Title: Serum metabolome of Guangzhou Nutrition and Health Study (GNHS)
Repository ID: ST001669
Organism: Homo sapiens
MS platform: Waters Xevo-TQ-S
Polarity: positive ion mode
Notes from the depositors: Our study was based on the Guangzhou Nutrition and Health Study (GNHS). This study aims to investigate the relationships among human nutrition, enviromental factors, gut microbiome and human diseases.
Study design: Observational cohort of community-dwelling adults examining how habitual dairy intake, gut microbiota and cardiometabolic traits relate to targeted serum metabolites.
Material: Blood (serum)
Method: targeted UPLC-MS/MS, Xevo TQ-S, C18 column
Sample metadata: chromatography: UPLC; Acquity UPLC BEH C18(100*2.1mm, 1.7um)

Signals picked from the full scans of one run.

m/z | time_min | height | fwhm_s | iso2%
345.000 | 4.77 | 1.7e6 | 4 | -
340.000 | 4.81 | 2.1e6 | 3 | -
345.000 | 4.92 | 1.2e4 | 3 | -
131.900 | 4.92 | 5.1e3 | 3 | -
340.000 | 4.95 | 1.4e4 | 3 | -
532.200 | 5.01 | 5.2e4 | 3 | -
340.000 | 5.13 | 1.5e4 | 3 | -
532.200 | 5.19 | 3.6e4 | 3 | -
345.000 | 5.25 | 3.5e3 | 5 | -
